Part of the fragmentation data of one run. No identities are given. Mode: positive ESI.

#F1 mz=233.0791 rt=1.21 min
strong (>30%): 233.078
medium (5-30%): 199.129 217.148
weak (<5%): 99.079 111.080 155.025 156.044 182.121 199.104 200.101 205.006 213.936 214.977 215.978 217.109

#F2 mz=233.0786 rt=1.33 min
strong (>30%): 233.080
medium (5-30%): 153.094 217.147
weak (<5%): 99.043 133.099 143.982 155.107 172.108 179.023 189.115 197.114 199.065 199.133 209.030 210.033 215.089 215.130 216.128 216.950 218.111 221.038

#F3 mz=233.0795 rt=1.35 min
strong (>30%): 233.079
medium (5-30%): 217.144
weak (<5%): 109.101 116.085 155.066 169.158 170.928 173.095 179.102 189.044 193.085 197.110 199.132 212.964 215.060 215.131 217.107 218.135

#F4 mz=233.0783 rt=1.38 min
strong (>30%): 233.078
medium (5-30%): 217.143
weak (<5%): 97.062 125.096 137.095 151.138 173.078 179.108 181.084 188.971 196.919 198.123 207.044 213.927 215.019 215.094 215.135 215.201 216.091 216.933 216.958 217.083

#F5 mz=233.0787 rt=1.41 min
strong (>30%): 233.078
medium (5-30%): 85.063 217.101 217.138
weak (<5%): 123.077 127.111 146.011 153.126 157.106 165.991 195.050 197.038 197.113 199.135 215.171 216.984

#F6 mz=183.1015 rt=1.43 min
strong (>30%): 183.099
medium (5-30%): 95.084 99.079 108.958 123.078 124.087 125.063 131.976 137.115 142.052 155.102 156.140 159.971 165.090 165.117 166.985 167.031
weak (<5%): 118.945

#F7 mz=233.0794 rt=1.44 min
strong (>30%): 233.078
medium (5-30%): 215.061 217.112 217.141
weak (<5%): 113.060 135.082 163.073 197.017 204.022 205.119 215.096

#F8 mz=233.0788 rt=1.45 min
strong (>30%): 233.080
weak (<5%): 99.043 125.097 147.998 171.138 173.079 174.049 174.086 189.113 191.082 197.120 204.935 214.927 215.126 217.143

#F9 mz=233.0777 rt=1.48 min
strong (>30%): 233.079
medium (5-30%): 125.109 171.063 217.144
weak (<5%): 99.040 125.096 137.097 171.097 215.020 217.097

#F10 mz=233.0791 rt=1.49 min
strong (>30%): 233.080
medium (5-30%): 214.914 217.141
weak (<5%): 95.094 97.064 109.070 114.982 124.091 125.096 160.985 161.067 165.901 171.106 183.100 197.120 200.140 203.111 215.086 217.103 218.154 218.213 223.060

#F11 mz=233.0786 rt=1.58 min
strong (>30%): 233.077
medium (5-30%): 91.055 135.079 162.043 192.983 215.132 216.127 217.108 217.143
weak (<5%): 100.050 123.081 137.091 143.113 150.980 170.938 171.100 214.939 215.168

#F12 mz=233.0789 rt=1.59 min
strong (>30%): 233.077
medium (5-30%): 97.100 217.142
weak (<5%): 96.920 101.058 123.078 125.102 131.047 209.067 213.924 215.128 215.160 231.068

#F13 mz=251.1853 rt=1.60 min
strong (>30%): 117.090 135.101 234.951 251.188
medium (5-30%): 99.078 100.088 124.108 125.092 134.027 175.135 189.094 193.128 198.930 212.977 217.036 217.143 231.961 233.180 234.079 235.846 237.145 243.004

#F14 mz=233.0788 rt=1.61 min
strong (>30%): 233.079
medium (5-30%): 115.033 157.085 158.124 171.105 181.124 197.127 198.111 215.097 217.145
weak (<5%): 105.033 153.017 185.926 187.092 190.965 216.025 217.074

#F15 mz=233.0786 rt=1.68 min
strong (>30%): 233.080
medium (5-30%): 101.059 125.101 172.102 209.033 217.153
weak (<5%): 95.048 153.127 157.090 171.132 172.949 174.080 193.086 196.972 197.113 198.001 214.985 215.159 218.152

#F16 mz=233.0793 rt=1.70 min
strong (>30%): 233.080
medium (5-30%): 97.105 107.084 121.098 133.972 153.096 180.947 215.121 217.113 217.139
weak (<5%): 135.946 151.078 161.096 199.077 215.166

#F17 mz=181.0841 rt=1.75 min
strong (>30%): 181.085
medium (5-30%): 87.050 111.048 123.045 123.076 124.038 131.972 136.083 147.076 159.968 162.009 163.075 163.115 165.090

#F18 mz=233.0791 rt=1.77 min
strong (>30%): 233.078
medium (5-30%): 99.041 197.116 215.128 217.149
weak (<5%): 93.072 123.038 177.047 197.013 197.087 198.121 215.100 217.095 217.113 227.961

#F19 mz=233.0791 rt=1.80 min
strong (>30%): 233.078
medium (5-30%): 83.051 97.061 99.048 99.082 123.079 135.118 150.115 179.139 187.095 187.173 197.116 215.048 215.131
weak (<5%): 126.063 174.101 190.996

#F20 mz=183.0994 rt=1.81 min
strong (>30%): 125.057 159.971 183.101
medium (5-30%): 81.031 97.968 111.046 121.062 137.065 142.047 153.956 165.008 165.098 165.146

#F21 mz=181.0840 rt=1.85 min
strong (>30%): 181.083
medium (5-30%): 107.085 109.063 123.040 123.077 124.088 133.075 141.094 156.000 159.969 163.115 165.084
weak (<5%): 108.958 122.065 163.075

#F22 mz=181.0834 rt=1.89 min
strong (>30%): 181.084
medium (5-30%): 95.054 96.923 109.103 113.962 119.993 123.042 123.080 135.078 139.071 145.068 145.103 153.004 159.968 163.084 163.109 164.012

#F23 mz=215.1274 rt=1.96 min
strong (>30%): 215.125
medium (5-30%): 82.033 94.074 97.101 121.077 124.087 135.078 140.106 151.074 153.092 155.116 157.092 179.028 190.989 193.040 199.100
weak (<5%): 123.078 137.115 181.123 206.986

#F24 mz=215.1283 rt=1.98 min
strong (>30%): 215.125
medium (5-30%): 88.060 99.040 123.080 124.086 135.077 139.082 152.930 158.092 177.030 179.104 181.120 196.038 196.937 197.112 197.998 199.095
weak (<5%): 113.055 151.108 187.133 194.987 197.937

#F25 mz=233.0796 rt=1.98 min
strong (>30%): 233.079
medium (5-30%): 181.125 205.034 215.127 217.107 217.142
weak (<5%): 99.077 105.033 109.098 115.076 133.066 156.111 173.078 207.043 213.950 215.152 216.128

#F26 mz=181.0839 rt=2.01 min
strong (>30%): 123.042 181.085
medium (5-30%): 113.963 114.957 121.105 122.058 123.080 127.096 131.972 135.077 139.019 159.969 163.112 165.093
weak (<5%): 162.007

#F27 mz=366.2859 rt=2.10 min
strong (>30%): 99.079 157.121 349.263 350.261 366.283
medium (5-30%): 117.092 125.105 135.105 158.126 175.130 202.999 207.057 215.174 227.131 236.873 237.149 250.938 262.023 306.978 349.308 350.228 351.229

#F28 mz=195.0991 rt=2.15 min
strong (>30%): 195.100
medium (5-30%): 123.084 135.044 142.960 151.073 166.022 176.957 176.982 177.990

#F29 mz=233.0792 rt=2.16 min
strong (>30%): 233.079
medium (5-30%): 181.153 217.144
weak (<5%): 97.068 101.060 115.081 121.100 123.081 125.058 125.095 133.099 157.082 173.117 194.051 197.116 208.077 213.094 217.111

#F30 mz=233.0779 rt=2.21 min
strong (>30%): 233.077
medium (5-30%): 97.065 99.044 101.056 109.107 158.077 181.114 187.083 197.100 199.129 213.923 217.145
weak (<5%): 176.980 205.033 215.022 216.024

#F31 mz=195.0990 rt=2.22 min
strong (>30%): 195.098
medium (5-30%): 107.087 140.961 158.976 175.981 176.984 178.999 179.088
weak (<5%): 152.984 177.924 192.998

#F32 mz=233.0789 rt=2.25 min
strong (>30%): 233.076
medium (5-30%): 181.120
weak (<5%): 99.045 99.081 114.100 123.083 131.069 151.121 155.077 157.091 182.122 197.125 198.119 199.104 201.923 207.005 215.017 215.182 216.062 217.114 217.144 218.145

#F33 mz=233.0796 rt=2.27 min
strong (>30%): 233.078
medium (5-30%): 97.066 217.140
weak (<5%): 95.083 99.085 115.075 125.094 137.092 151.081 151.113 154.024 177.090 181.130 187.993 190.981 197.078 215.023 215.124 216.025 217.107

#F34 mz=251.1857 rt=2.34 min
strong (>30%): 101.058 117.091 251.186
medium (5-30%): 85.068 129.091 135.100 165.090 175.130 175.142 179.068 198.931 206.056 211.096 215.113 215.210 221.064 226.088 233.109 233.169 234.958 235.087 235.130

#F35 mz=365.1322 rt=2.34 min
strong (>30%): 349.261 365.135
medium (5-30%): 99.079 116.090 157.121 175.140 189.133 221.036 231.158 247.057 251.114 253.107 253.137 265.106 293.134 347.793 348.322 350.261 350.331
weak (<5%): 199.057 260.997 363.182

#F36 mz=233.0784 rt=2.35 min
strong (>30%): 233.079
medium (5-30%): 97.067 99.097 137.097 147.084 157.088 159.100 173.094 181.136 197.115 199.099 200.987 215.052 215.129 217.139 220.027
weak (<5%): 169.122 193.970 197.150 206.034 217.101 218.136

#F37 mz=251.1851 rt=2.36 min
strong (>30%): 117.091 135.105 251.187
medium (5-30%): 87.047 99.080 101.058 113.065 133.105 157.121 167.108 173.041 173.093 183.116 193.108 195.099 214.161 217.143 232.161 234.871 234.954 235.157 235.203

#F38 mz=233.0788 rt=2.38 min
strong (>30%): 233.079
medium (5-30%): 97.063 140.029 197.115 215.136 217.087 217.109 217.145
weak (<5%): 101.063 109.095 113.060 145.105 153.091 179.108 181.122 183.128 191.075 197.154 207.039 215.023 216.134 223.014

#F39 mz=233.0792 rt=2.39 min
strong (>30%): 233.078
medium (5-30%): 97.068 107.087 129.092 215.137 216.071 217.141
weak (<5%): 87.040 99.080 101.059 109.067 123.076 127.070 139.042 157.082 199.054 209.078 212.127 213.947 215.054 215.073 215.185

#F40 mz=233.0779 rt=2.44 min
strong (>30%): 233.079
medium (5-30%): 101.060 181.121 217.105 217.143
weak (<5%): 95.087 97.067 99.078 116.057 119.038 123.081 129.054 157.089 174.083 175.044 175.117 182.125 195.959 209.058 215.011 215.136 215.212

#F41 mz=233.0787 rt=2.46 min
strong (>30%): 233.079
medium (5-30%): 101.061 155.118 157.086 215.131 217.137
weak (<5%): 95.047 97.066 99.080 153.090 157.112 158.092 162.023 167.107 181.123 189.074 197.118 200.105 216.130 216.975 217.189 218.146

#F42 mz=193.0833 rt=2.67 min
strong (>30%): 193.083
medium (5-30%): 105.033 115.075 117.090 123.965 133.067 135.067 139.115 151.112 156.003 157.082 158.965 165.070 173.061 174.972 175.114 176.981 177.007 177.077

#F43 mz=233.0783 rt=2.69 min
strong (>30%): 233.078
medium (5-30%): 99.044 99.080 123.082 137.091 179.104 181.185 215.127 217.103 217.142
weak (<5%): 81.074 101.066 115.078 157.089 169.123 181.120 182.124 191.101 197.047 206.037 227.090

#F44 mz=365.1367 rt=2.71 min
strong (>30%): 349.259 365.136
medium (5-30%): 99.081 101.098 105.030 115.075 117.089 157.121 164.095 167.004 169.134 177.094 181.093 194.131 197.118 326.041 331.133 345.218 347.315 350.268 363.156 363.210

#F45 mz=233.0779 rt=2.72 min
strong (>30%): 233.078
medium (5-30%): 97.062 157.083 215.133 217.143
weak (<5%): 93.067 99.077 123.078 158.095 179.103 181.122 183.099 185.803 199.050 215.022 216.064 217.081

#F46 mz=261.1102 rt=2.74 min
strong (>30%): 261.108
medium (5-30%): 97.100 107.086 113.063 125.061 149.007 155.118 165.126 167.106 191.147 201.118 207.138 215.127 221.116 224.135 225.149 226.948 227.164 241.139 242.999 243.122 244.105

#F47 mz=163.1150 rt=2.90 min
strong (>30%): 163.115
medium (5-30%): 93.032 105.034 109.099 111.045 115.030 138.036 144.060 145.099 145.122

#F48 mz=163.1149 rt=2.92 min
strong (>30%): 163.115
medium (5-30%): 101.089 105.044 109.101 122.977 125.987 127.092 140.968 145.013 145.106 146.114
weak (<5%): 105.028

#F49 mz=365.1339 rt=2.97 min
strong (>30%): 157.122 349.258 365.135
medium (5-30%): 99.084 111.076 115.074 132.990 153.061 207.092 215.164 233.173 237.107 239.119 239.164 245.132 246.058 250.259 313.149 316.151 319.108 321.072 350.257

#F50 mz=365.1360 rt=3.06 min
strong (>30%): 157.123 349.257 365.138
medium (5-30%): 97.065 105.035 117.091 133.085 157.081 166.997 175.132 211.095 233.181 237.121 250.043 267.113 296.131 305.084 319.106 331.166 341.207 350.263 363.183

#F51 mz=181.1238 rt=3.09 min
strong (>30%): 123.047 123.080 162.011 163.115 181.125
medium (5-30%): 85.066 95.047 121.067 123.118 124.086 125.059 135.075 139.073 139.111 147.084 149.063 149.983 150.965 158.978 159.968 163.031 163.072

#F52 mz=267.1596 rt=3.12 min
strong (>30%): 125.101 125.133 135.167 209.112 220.146 249.105 249.142 250.114 250.151 251.079 251.189 252.181
medium (5-30%): 96.056 121.059 183.096 186.122 195.132 203.146 207.109 212.073 234.050 251.113

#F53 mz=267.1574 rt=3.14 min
strong (>30%): 117.089 123.038 136.074 153.050 158.105 159.030 165.129 231.167 249.133 251.189 258.112
medium (5-30%): 113.059 123.085 125.023 174.098 211.111 233.100 247.083 249.177 251.126 252.190 263.086

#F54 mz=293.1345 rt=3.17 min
strong (>30%): 293.137
medium (5-30%): 99.083 100.085 101.063 123.078 123.121 133.102 134.060 147.100 157.122 222.106 229.053 235.098 235.129 246.064 252.019 255.167 256.056 257.192 259.111 277.201 291.230

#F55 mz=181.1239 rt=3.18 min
strong (>30%): 123.081 163.114 181.122
medium (5-30%): 105.035 107.093 123.108 124.057 124.083 155.074 164.117 164.184
weak (<5%): 113.962 122.097 123.042 159.970

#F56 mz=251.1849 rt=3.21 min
strong (>30%): 135.100 251.186
medium (5-30%): 101.071 111.082 117.089 118.091 127.111 151.081 169.129 173.098 175.110 175.138 189.054 191.100 193.080 198.933 232.078 233.075 233.111 233.181 234.958 249.127

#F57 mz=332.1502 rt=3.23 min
strong (>30%): 149.060
medium (5-30%): 150.064

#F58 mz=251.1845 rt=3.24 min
strong (>30%): 117.090 123.042 233.065 251.185
medium (5-30%): 87.043 113.100 141.053 153.088 161.095 163.074 163.108 169.122 175.134 177.098 181.056 191.067 193.126 203.075 215.126 229.071 233.119 235.124

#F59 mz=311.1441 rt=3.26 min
strong (>30%): 103.039 118.105 137.060 175.133 177.121 201.097 229.054 237.111 251.127 252.128 253.102 253.143 256.181 311.148
medium (5-30%): 97.064 100.084 117.097 172.016 234.084 235.123 251.160 277.005

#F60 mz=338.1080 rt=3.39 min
strong (>30%): 338.109
medium (5-30%): 87.045 101.060 113.061 113.111 117.091 119.085 121.103 145.084 148.138 165.057 177.092 179.026 181.083 194.151 211.095 222.125 231.050 277.145 302.099 321.188 323.188

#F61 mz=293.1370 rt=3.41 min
strong (>30%): 293.135
medium (5-30%): 105.068 115.074 119.082 138.100 155.040 169.124 179.080 193.166 201.137 203.127 214.146 233.082 235.139 247.174 252.021 257.162 259.153 265.189 269.944 277.202 291.126

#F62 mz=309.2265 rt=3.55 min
strong (>30%): 117.087 153.002 157.120 171.014 172.012 175.130 223.123 239.122 249.107 251.128 291.214 307.152 307.213
medium (5-30%): 155.019 156.991 186.130 233.176 240.123 246.173 249.160 252.132 289.079

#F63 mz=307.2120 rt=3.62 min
strong (>30%): 171.012 291.217 307.215
medium (5-30%): 97.064 99.081 113.061 115.074 117.096 121.013 135.118 137.010 148.990 157.004 172.017 175.137 223.118 239.111 261.152 265.083 283.106 291.169 305.141

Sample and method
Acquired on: maXis
Run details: run type: blank
Data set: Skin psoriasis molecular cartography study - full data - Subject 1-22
